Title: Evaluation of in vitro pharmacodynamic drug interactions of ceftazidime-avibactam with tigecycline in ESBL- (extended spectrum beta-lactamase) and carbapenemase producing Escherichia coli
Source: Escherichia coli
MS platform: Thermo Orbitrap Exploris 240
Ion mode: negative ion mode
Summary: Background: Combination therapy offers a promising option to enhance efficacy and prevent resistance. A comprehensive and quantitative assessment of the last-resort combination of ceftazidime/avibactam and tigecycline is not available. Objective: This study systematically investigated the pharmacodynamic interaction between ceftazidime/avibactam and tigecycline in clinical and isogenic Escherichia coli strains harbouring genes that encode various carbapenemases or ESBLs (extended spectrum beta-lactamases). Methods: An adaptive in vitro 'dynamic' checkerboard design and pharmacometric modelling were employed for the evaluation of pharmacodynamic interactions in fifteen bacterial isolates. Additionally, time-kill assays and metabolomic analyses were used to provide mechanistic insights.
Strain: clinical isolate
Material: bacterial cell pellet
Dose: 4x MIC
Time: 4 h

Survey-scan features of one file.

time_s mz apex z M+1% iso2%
196 340.225 8.6e4 - - -
197 179.038 1.1e5 - - -
198 167.837 4.5e5 - - -
198 129.056 2.7e5 1 6 -
198 169.834 4.1e5 - - -
198 171.832 1.6e5 - - -
200 61.018 2.0e6 - - -
202 99.009 6.1e5 - - -
202 131.035 2.5e5 1 7 4
202 145.052 1.4e5 - - -
202 213.038 6.9e4 - - -
203 73.030 1.0e6 - - -
203 172.958 1.6e5 - - -
204 196.994 7.4e4 - - -
204 61.018 2.1e6 - - -
204 85.030 1.7e5 - - -
205 73.030 1.0e6 - - -
205 162.042 7.3e4 - - -
206 275.104 1.4e5 1 17 -
206 203.940 9.6e4 - - -
207 179.038 1.1e5 - - -
207 148.052 9.3e4 - - -
207 105.046 8.1e4 - - -
208 65.015 8.0e5 - - -
208 109.041 4.5e5 - - -
208 91.030 3.6e5 - - -
208 145.052 2.8e5 - - -
208 107.036 2.7e5 - - -
208 132.057 2.4e5 - - -
208 124.052 2.3e5 - - -
208 171.068 2.0e5 1 10 -
208 157.052 1.8e5 - - -
208 130.041 1.7e5 - - -
208 92.026 1.6e5 - - -
208 159.068 1.6e5 - - -
208 120.057 1.5e5 - - -
208 163.063 1.5e5 - - -
208 118.041 1.5e5 - - -
208 186.079 1.5e5 - - -
208 133.052 1.5e5 - - -
208 131.036 1.2e5 - - -
208 121.052 1.0e5 - - -
208 123.057 9.6e4 - - -
208 147.068 9.1e4 - - -
208 134.036 9.0e4 - - -
208 198.079 9.0e4 - - -
208 150.067 8.6e4 - - -
208 173.084 8.4e4 - - -
208 194.974 8.2e4 - - -
208 172.063 8.2e4 - - -
208 97.041 7.8e4 - - -
208 225.090 7.8e4 - - -
208 122.036 7.7e4 - - -
208 136.052 7.7e4 - - -
208 138.067 7.2e4 - - -
208 144.057 7.2e4 - - -
208 134.073 6.9e4 - - -
208 61.018 2.0e6 - - -
209 73.030 1.0e6 - - -
209 232.925 1.1e5 - - -
209 169.834 3.0e5 - - -
209 329.153 7.4e4 - - -
211 61.018 2.0e6 - - -
211 136.863 1.2e5 - - -
211 236.953 7.6e4 - - -
212 145.052 2.5e5 - - -
212 132.057 1.8e5 - - -
212 130.041 1.8e5 - - -
212 66.010 1.3e5 - - -
212 131.036 1.3e5 - - -
212 159.068 1.2e5 - - -
212 65.999 1.1e5 - - -
212 148.052 8.4e4 - - -
212 147.068 8.1e4 - - -
212 90.010 7.3e4 - - -
213 208.935 1.4e5 - - -
213 171.832 1.1e5 - - -
214 61.018 2.0e6 - - -
215 73.030 1.1e6 - - -
215 155.002 4.7e5 - - -
215 171.832 9.3e4 - - -
216 136.863 1.0e5 - - -
217 83.025 9.5e5 - - -
217 109.041 3.7e5 1 4 -
217 107.036 2.6e5 - - -
217 145.052 2.3e5 - - -
217 132.057 1.6e5 - - -
217 133.052 1.2e5 - - -
217 120.057 1.2e5 - - -
217 65.999 1.2e5 - - -
217 130.041 1.1e5 - - -
217 131.036 1.1e5 - - -
217 60.017 9.4e4 - - -
217 123.057 8.5e4 - - -
217 105.046 8.4e4 - - -
217 148.052 8.1e4 - - -
217 136.052 7.9e4 - - -
217 150.067 7.1e4 - - -
217 122.036 7.1e4 - - -
217 138.067 7.0e4 - - -
218 73.030 1.1e6 - - -
219 136.863 1.1e5 - - -
220 61.018 2.1e6 - - -
222 171.068 2.6e5 - - -
222 186.079 1.8e5 - - -
222 157.052 1.6e5 - - -
222 159.068 1.3e5 - - -
222 198.079 1.1e5 - - -
222 225.090 9.7e4 - - -
222 172.063 9.7e4 - - -
222 213.090 9.3e4 - - -
222 210.079 8.2e4 - - -
222 173.084 7.7e4 - - -
222 212.094 7.3e4 - - -
223 61.018 2.1e6 - - -
223 73.030 1.1e6 - - -
223 214.022 3.9e5 - - -
225 250.952 2.1e5 1 7 -
226 152.030 5.4e5 1 9 -
226 179.035 7.2e4 1 18 -
226 241.120 1.5e6 1 12 -
226 155.002 5.0e5 - - -
226 304.115 1.7e5 1 16 -
226 136.863 1.0e5 - - -
228 152.023 1.5e5 - - -
228 325.042 5.1e5 1 10 -
228 341.016 1.5e5 1 16 10
228 248.925 8.6e4 - - -
229 108.020 1.5e5 - - -
230 109.041 4.4e5 1 6 -
230 107.036 3.4e5 - - -
230 236.004 3.2e5 - - -
230 145.052 3.1e5 - - -
230 107.045 2.6e5 - - -
230 124.052 2.6e5 - - -
230 132.057 2.3e5 - - -
230 120.057 1.9e5 - - -
230 130.041 1.9e5 - - -
230 92.025 1.8e5 - - -
230 118.041 1.5e5 - - -
230 131.036 1.3e5 - - -
230 163.063 1.3e5 - - -
230 82.030 1.2e5 - - -
230 136.052 1.0e5 - - -
230 110.036 9.5e4 - - -
230 147.068 9.4e4 - - -
230 148.052 9.4e4 - - -
230 150.067 9.3e4 - - -
230 123.057 9.2e4 - - -
230 121.052 9.2e4 - - -
230 105.046 8.7e4 - - -
230 138.067 8.2e4 - - -
230 134.073 7.3e4 - - -
230 151.029 1.8e5 - - -
230 151.031 7.5e4 - - -
231 170.092 7.6e5 - - -
232 133.052 1.2e5 - - -
232 65.999 1.1e5 - - -
232 66.010 8.5e4 - - -
232 134.036 8.0e4 - - -
233 348.160 1.1e5 1 20 -
234 60.018 1.0e5 - - -
235 159.068 1.1e5 - - -
236 179.038 1.3e5 - - -
236 149.046 1.3e5 - - -
236 117.056 9.0e4 - - -
239 136.863 9.1e4 - - -
240 61.018 2.1e6 - - -
240 116.929 2.3e5 - - -
240 85.030 1.6e5 - - -
241 326.209 1.1e5 1 15 -
243 316.188 1.4e5 1 21 -
243 61.018 2.0e6 - - -
243 194.906 2.4e5 - - -
245 304.979 6.9e4 - - -
246 227.104 1.4e5 1 11 -
246 198.079 8.0e4 - - -
246 172.063 8.0e4 - - -
248 137.105 5.2e5 - - -
248 87.009 4.7e5 - - -
251 283.068 2.9e5 1 12 -
251 159.068 7.1e4 - - -
251 65.015 4.7e5 - - -
252 109.041 2.5e5 - - -
252 124.052 1.5e5 - - -
252 107.036 1.4e5 - - -
252 132.057 1.2e5 - - -
252 145.052 1.1e5 - - -
252 107.045 9.6e4 - - -
252 163.063 9.1e4 - - -
252 203.940 7.5e4 - - -
252 133.052 7.4e4 - - -
253 61.018 2.1e6 - - -
253 155.002 4.7e5 - - -
253 61.989 1.1e5 - - -
258 171.068 1.1e5 - - -
258 130.041 1.1e5 - - -
258 118.041 9.6e4 - - -
258 159.068 8.3e4 - - -
258 105.046 7.5e4 - - -
258 131.036 7.1e4 - - -
258 186.079 7.1e4 - - -
258 148.052 6.8e4 - - -
259 147.066 1.0e5 - - -
260 179.038 1.2e5 - - -
260 133.992 9.5e4 - - -
261 320.085 9.2e4 - - -
261 132.868 3.9e5 - - -
261 303.050 1.8e5 - - -
262 330.069 3.6e5 1 14 -
262 535.154 1.1e5 - - -
262 365.051 9.8e4 1 14 -
262 217.018 7.9e4 - - -
263 83.025 6.1e5 - - -
263 349.077 1.7e5 1 19 -
263 145.052 8.9e4 - - -
265 352.052 8.1e4 - - -
266 65.015 7.4e5 - - -
266 90.010 7.6e4 - - -
266 131.036 7.1e4 - - -
266 137.105 1.3e6 - - -
268 61.018 2.0e6 - - -
268 65.015 5.8e5 1 4 -
268 109.041 3.4e5 - - -
268 107.036 1.9e5 - - -
268 132.057 1.6e5 - - -
268 124.052 1.6e5 - - -
268 107.045 1.5e5 - - -
268 92.025 1.2e5 - - -
268 130.041 1.1e5 - - -
268 65.999 1.0e5 - - -
268 163.063 9.3e4 - - -
268 123.057 8.5e4 - - -
268 159.068 8.2e4 - - -
268 186.079 8.2e4 - - -
268 133.052 8.1e4 - - -
268 118.041 7.8e4 - - -
268 131.036 7.7e4 - - -
270 261.125 4.8e5 - - -
270 155.002 3.5e5 - - -
270 130.087 3.4e5 - - -
271 141.017 1.5e6 - - -
271 137.105 1.5e6 - - -
272 132.868 4.2e5 - - -
272 241.120 2.1e5 1 12 -
272 262.128 7.6e4 - - -
273 61.018 2.1e6 - - -
273 259.076 1.5e5 1 11 -
274 179.038 1.1e5 - - -
275 132.868 5.1e5 - - -
276 182.922 7.2e4 - - -
276 137.105 1.8e6 - - -
276 179.038 1.1e5 - - -
278 61.018 2.1e6 - - -
279 141.017 1.7e6 - - -
280 170.833 3.4e5 1 8 44
280 136.863 1.5e5 - - -
280 61.018 2.0e6 - - -
280 132.868 5.7e5 - - -
281 180.924 1.6e5 - - -
281 223.798 7.9e4 - - -
282 168.836 2.0e5 - - -
282 195.855 9.6e4 - - -
282 137.105 2.0e6 - - -
282 136.863 1.4e5 - - -
283 222.082 7.6e4 - - -
283 132.868 6.1e5 - - -
283 219.108 2.0e5 - - -
283 197.852 1.3e5 - - -
287 115.040 1.9e5 - - -
288 73.030 8.1e5 - - -
290 133.016 1.0e5 - - -
290 232.045 8.8e4 - - -
290 125.900 8.5e4 - - -
291 73.030 8.4e5 1 4 -
292 343.124 2.7e5 - - -
292 359.098 1.3e5 1 12 -
292 323.074 7.5e4 - - -
293 235.020 1.2e5 - - -
293 268.178 9.7e4 1 17 -
293 171.095 1.0e6 - - -
293 103.040 1.5e5 - - -
293 321.142 1.1e5 - - -
293 296.074 8.3e4 - - -
294 106.041 1.5e6 - - -
294 83.025 6.1e5 - - -
294 65.015 5.0e5 - - -
294 124.052 1.6e5 - - -
294 145.052 1.6e5 - - -
294 241.120 8.8e4 - - -
294 92.026 8.7e4 - - -
296 169.089 1.7e6 - - -
296 379.147 3.0e5 - - -
296 344.057 2.2e5 - - -
296 308.127 9.1e4 - - -
296 271.043 9.1e4 - - -
296 181.048 8.3e4 - - -
297 106.041 9.8e5 - - -
297 255.070 5.6e5 - - -
297 235.954 1.2e5 - - -
297 153.065 1.4e6 1 4 -
297 132.868 8.3e5 - - -
297 134.865 3.6e5 - - -
297 136.863 1.8e5 - - -
297 228.051 1.3e5 - - -
297 282.252 1.3e5 - - -
297 278.001 1.2e5 - - -
297 346.054 1.1e5 - - -
297 328.081 9.8e4 - - -
298 363.173 6.3e5 1 7 -
298 346.027 1.6e5 - - -
298 556.254 6.9e4 - - -
298 252.095 7.8e5 1 6 -
298 268.069 2.7e5 - - -
298 376.153 2.7e5 1 11 -
298 171.089 1.7e5 - - -
298 445.176 1.2e5 - - -
298 461.150 9.5e4 - - -
298 423.182 9.3e4 1 35 -
298 572.228 7.5e4 - - -
298 362.170 7.4e4 - - -
299 337.089 4.3e5 1 14 -
299 312.104 1.8e5 1 12 -
299 357.153 1.3e5 - - -
299 355.188 1.0e5 - - -
299 388.074 8.5e4 - - -
299 275.097 7.8e4 - - -
300 227.104 5.4e5 1 15 -
300 305.956 2.1e5 - - -
300 290.099 1.5e5 - - -
300 307.953 1.2e5 - - -
300 303.959 1.7e5 - - -
300 246.075 8.0e4 - - -
300 238.079 7.6e4 - - -
301 170.098 2.2e5 - - -
302 170.124 1.4e5 - - -
303 141.017 1.9e6 - - -
303 73.030 8.1e5 - - -
304 330.186 1.5e5 - - -
305 73.030 7.7e5 - - -
307 243.062 2.9e5 - - -
307 141.017 1.8e6 - - -
307 223.798 1.2e5 - - -
309 137.126 9.4e4 - - -
312 131.091 2.8e5 - - -
312 137.101 1.5e5 - - -
312 221.801 1.0e5 - - -
312 137.083 1.1e5 - - -
313 219.108 9.7e5 - - -
313 279.116 2.4e5 - - -
313 343.166 2.4e5 - - -
313 357.207 1.2e5 - - -
313 233.093 9.7e4 - - -
313 124.052 8.9e4 - - -
313 212.091 2.1e5 - - -
313 290.181 1.8e5 - - -
313 295.094 1.5e5 - - -
313 379.202 8.8e4 - - -
313 306.155 7.5e4 - - -
314 136.101 8.5e5 - - -
314 297.198 3.4e5 - - -
314 235.082 3.1e5 - - -
314 313.172 1.5e5 - - -
314 231.135 9.3e4 - - -
314 195.063 8.5e4 - - -
315 179.038 1.3e5 - - -
315 313.931 9.6e4 - - -
316 61.018 2.1e6 - - -
316 222.082 2.7e5 - - -
316 137.108 1.3e5 - - -
316 137.127 1.2e5 - - -
316 225.796 7.6e4 - - -
320 61.018 2.1e6 - - -
320 156.991 4.0e5 - - -
322 141.017 1.9e6 - - -
322 73.030 6.3e5 - - -
322 179.038 8.3e4 - - -
322 176.826 7.2e4 - - -
324 73.030 6.2e5 - - -
325 61.018 2.1e6 - - -
325 141.017 2.0e6 - - -
325 156.991 4.6e5 - - -
325 122.025 2.1e5 1 7 -
325 209.949 7.7e4 - - -
328 122.025 2.4e5 - - -
328 179.038 8.9e4 - - -
328 267.233 2.3e5 - - -
329 337.089 7.0e5 1 12 2
330 61.018 2.1e6 - - -
330 274.093 1.2e6 1 13 -
331 227.140 5.4e5 1 11 -
332 201.026 1.6e6 - - -
332 156.991 4.4e5 - - -
333 73.030 5.8e5 - - -
333 136.863 1.3e5 - - -
336 73.030 5.4e5 - - -
336 179.038 9.7e4 - - -
337 61.018 2.0e6 - - -
337 137.103 3.4e5 - - -
338 137.101 1.2e5 - - -
